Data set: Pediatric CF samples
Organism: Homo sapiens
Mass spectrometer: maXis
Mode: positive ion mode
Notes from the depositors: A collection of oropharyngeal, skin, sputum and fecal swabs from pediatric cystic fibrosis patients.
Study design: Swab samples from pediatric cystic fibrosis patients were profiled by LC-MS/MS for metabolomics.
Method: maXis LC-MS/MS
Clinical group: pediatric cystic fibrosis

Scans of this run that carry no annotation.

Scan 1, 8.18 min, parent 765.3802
133.0838=0.03 249.1485=0.01 337.1033=0.16 338.1076=0.03 355.2781=0.02 395.2030=0.02 449.2501=0.03 451.2645=1.00 451.3435=0.01 452.2687=0.31 453.2716=0.02 479.2595=0.02 762.4490=0.01 763.4542=0.02

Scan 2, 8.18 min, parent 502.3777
125.0969=0.01 133.0958=0.01 153.1310=0.02 169.0499=0.01 191.1761=0.01 193.0083=0.01 257.2873=0.01 329.2061=0.02 486.3449=0.02 499.2882=0.01 499.3698=0.29 500.3784=0.18 502.3773=1.00

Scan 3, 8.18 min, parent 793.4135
133.0841=0.02 184.0729=0.02 191.0703=0.03 227.1222=0.02 349.1643=0.02 365.1346=0.41 366.1372=0.08 369.2987=0.09 451.2658=1.00 452.2700=0.16 453.2785=0.05 479.2597=0.04 495.2452=0.03 791.4529=0.03

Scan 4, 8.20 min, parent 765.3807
184.0697=0.02 263.1525=0.01 289.2546=0.01 336.2252=0.01 337.1037=0.30 337.1595=0.01 338.1070=0.04 449.2614=0.01 451.2645=1.00 452.2684=0.28 453.2699=0.06 455.3494=0.01 762.4532=0.02 763.4575=0.02

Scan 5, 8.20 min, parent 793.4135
133.0837=0.05 149.0593=0.03 337.1028=0.06 347.3126=0.03 365.1335=0.63 366.1343=0.11 369.2961=0.10 451.2656=1.00 452.2690=0.21 453.2717=0.03 479.2726=0.04 635.3777=0.04 791.4688=0.03 791.5284=0.03

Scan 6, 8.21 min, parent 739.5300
123.1166=0.05 142.9376=0.04 165.0868=0.04 177.1118=0.08 225.0777=0.05 227.1308=0.04 365.1315=0.04 451.2642=1.00 452.2730=0.35 453.2649=0.06 595.3444=0.04 615.4142=0.06 665.4490=0.04 736.4520=0.05

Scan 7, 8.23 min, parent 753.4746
201.0946=0.06 217.1924=0.05 325.1945=0.40 325.2654=0.04 326.1961=0.09 327.2045=0.04 355.2899=0.05 451.2645=1.00 451.3953=0.04 452.2701=0.16 453.2661=0.05 751.4392=0.10 751.5195=0.04 753.4802=0.16

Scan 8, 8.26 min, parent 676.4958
111.1202=0.04 133.0833=0.06 163.0773=0.10 177.1143=0.04 184.0749=0.26 243.1034=0.04 289.2519=0.06 333.2757=0.10 337.1017=0.45 365.1348=1.00 367.1122=0.04 659.4678=0.04 674.4074=0.14 674.9106=0.20

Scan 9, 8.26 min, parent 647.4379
89.0600=0.06 133.0841=0.08 149.0589=0.10 177.1161=0.05 273.2480=0.05 337.1015=1.00 365.1349=0.05 571.3268=0.05 609.2651=0.04 639.4341=0.05 641.4096=0.10 645.2377=0.05 645.3884=0.05 645.4310=0.04

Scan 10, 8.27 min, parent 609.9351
117.0905=1.00 118.0840=0.18 137.1054=0.17 175.1317=0.92 186.1214=0.20 216.1649=0.17 233.1740=0.56 273.2120=0.14 349.2586=0.14 389.2500=0.21 395.3662=1.00 411.3594=0.19 505.3319=0.15 608.3733=0.83

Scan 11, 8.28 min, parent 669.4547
133.0859=0.11 177.1113=0.19 285.2767=0.07 325.1960=0.36 326.2013=0.12 329.3010=0.05 365.1347=1.00 366.1386=0.17 369.2961=0.08 459.2700=0.06 655.4987=0.17 660.9339=0.11 663.4215=0.08 667.4423=0.07

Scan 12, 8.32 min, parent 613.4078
117.0918=0.09 123.0825=0.06 175.1339=0.09 303.2180=0.04 311.1938=0.05 325.1972=0.09 389.2462=0.09 390.2556=0.05 395.3652=0.08 411.3605=0.06 505.3353=0.05 610.3552=0.05 611.3785=0.05 613.4105=1.00

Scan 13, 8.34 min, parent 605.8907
117.0887=0.45 133.0834=0.34 166.1263=0.27 175.1338=0.79 233.1718=0.35 244.1797=0.25 291.2104=0.33 337.1083=0.47 365.1366=1.00 366.1439=0.33 411.3605=0.75 597.3770=0.68 603.4092=0.48 603.4509=0.46

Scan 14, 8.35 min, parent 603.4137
117.0911=0.43 133.0840=0.24 177.1128=0.20 215.1666=0.17 261.1049=0.21 291.2148=0.25 363.1472=0.18 365.1342=1.00 366.1379=0.36 411.3650=0.34 446.2173=0.19 597.3782=0.28 601.4012=0.29 601.4396=0.25

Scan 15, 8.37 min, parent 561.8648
133.0824=0.10 149.0566=0.10 169.0255=0.18 177.1093=0.12 261.1086=0.41 325.1965=1.00 326.1992=0.13 367.1148=0.12 383.3269=0.10 455.1707=0.10 477.2091=0.17 553.3573=0.18 559.3316=0.10 559.3802=0.59

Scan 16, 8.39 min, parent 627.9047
133.0862=0.23 177.1117=0.11 257.0849=0.09 325.1960=1.00 326.2009=0.20 395.3592=0.12 411.3635=0.11 412.3643=0.09 543.2135=0.09 611.4601=0.15 612.4703=0.10 619.3922=0.13 619.8863=0.11 625.4420=0.09

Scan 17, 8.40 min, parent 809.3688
163.0739=0.03 177.1100=0.03 184.0729=0.08 337.1069=0.11 338.1079=0.03 465.2369=0.03 465.3241=0.03 495.2536=1.00 495.4485=0.03 496.2567=0.26 497.2635=0.05 498.2607=0.03 805.4639=0.03 807.5838=0.03

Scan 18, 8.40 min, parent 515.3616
98.9828=0.06 125.0031=0.06 169.0274=0.07 213.1137=0.06 238.1465=0.05 241.0346=0.07 257.1035=0.05 283.0678=0.08 329.0775=0.06 367.2186=0.06 387.2172=0.06 415.2799=0.07 513.3459=0.24 515.3606=1.00

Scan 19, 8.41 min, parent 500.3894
121.0616=0.09 165.0912=0.23 209.1145=0.08 261.1111=0.14 315.1787=0.09 333.2777=0.09 385.1428=0.39 386.1486=0.14 441.2072=0.91 442.2099=0.50 497.2708=1.00 497.3579=0.14 498.2743=0.50 498.3599=0.22

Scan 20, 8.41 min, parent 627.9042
89.0625=0.14 133.0835=0.19 177.1096=0.23 325.1970=1.00 326.1991=0.23 393.3480=0.20 394.3478=0.13 411.3596=0.44 412.3652=0.11 430.7439=0.09 565.2654=0.08 611.4660=0.12 619.3762=0.09 619.9117=0.09

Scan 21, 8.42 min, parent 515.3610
113.0616=0.06 137.1148=0.07 186.0651=0.06 213.0514=0.06 214.0791=0.07 239.0684=0.10 249.1096=0.15 283.2684=0.06 307.1082=0.07 398.2678=0.06 401.2929=0.06 437.2495=0.08 513.3607=0.12 515.3627=1.00

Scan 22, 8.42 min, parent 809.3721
133.0872=0.08 175.0782=0.07 184.0759=0.14 337.1052=0.53 365.2007=0.08 393.1885=0.06 417.2151=0.08 495.2555=1.00 496.2536=0.26 497.2762=0.19 499.3706=0.06 597.2806=0.08 806.5438=0.06 807.5733=0.11

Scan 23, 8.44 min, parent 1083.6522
181.0828=0.06 287.0858=0.06 335.2033=0.06 395.3927=0.08 411.3661=0.07 495.2555=0.06 499.3695=0.08 507.9397=0.07 515.3057=0.08 591.4136=0.07 615.4162=0.11 646.6633=0.07 1081.6821=0.10 1083.6509=1.00

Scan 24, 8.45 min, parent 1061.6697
191.1419=0.07 423.3316=0.07 467.3451=0.09 497.2703=0.13 499.3674=0.07 559.9910=0.08 615.4097=0.09 641.1362=0.07 686.9828=0.08 689.6647=0.07 832.9551=0.08 1040.6880=0.21 1041.6892=0.09 1061.6696=1.00

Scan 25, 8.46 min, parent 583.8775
133.0840=1.00 163.0755=0.40 169.0243=0.48 177.1141=0.36 197.2291=0.34 283.1758=0.42 337.1032=0.74 365.1307=0.34 384.1906=0.45 389.1577=0.34 499.1906=0.43 572.8806=0.40 575.3593=0.46 581.2890=0.67

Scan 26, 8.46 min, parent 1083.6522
177.1599=0.06 197.1220=0.07 494.8877=0.06 495.2583=0.12 580.6452=0.07 609.3244=0.09 633.3488=0.06 633.6497=0.09 715.6990=0.07 750.9617=0.06 918.0932=0.10 1080.9132=0.07 1081.6954=0.08 1083.6562=1.00

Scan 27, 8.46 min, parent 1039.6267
135.0816=0.08 157.0934=0.08 395.3741=0.16 411.3719=0.12 537.6630=0.09 568.3211=0.12 571.3792=0.08 602.1037=0.09 619.3403=0.08 677.4781=0.09 694.0309=0.09 1037.4961=0.10 1037.6433=0.11 1039.6216=1.00

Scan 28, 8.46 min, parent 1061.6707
193.1259=0.06 279.1827=0.06 323.2408=0.06 459.2632=0.09 471.3399=0.06 497.1377=0.06 578.8009=0.07 591.3313=0.11 599.2665=0.06 606.0939=0.06 615.4248=0.06 1040.6990=0.23 1041.7025=0.13 1061.6671=1.00

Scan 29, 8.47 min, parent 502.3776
97.0747=0.05 121.0663=0.05 125.0974=0.06 133.0867=0.11 158.9017=0.04 188.0607=0.06 231.1228=0.05 315.1776=0.07 377.1973=0.05 499.2785=0.09 499.3720=0.33 500.3354=0.07 500.3752=0.21 502.3760=1.00

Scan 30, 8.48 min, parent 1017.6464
151.0209=0.05 515.3738=0.07 541.4001=0.05 546.7772=0.05 599.7244=0.05 628.3010=0.05 754.1406=0.06 996.6735=0.12 997.6728=0.06 1013.4894=0.26 1014.4874=0.16 1015.4949=0.12 1015.6323=0.06 1017.6450=1.00
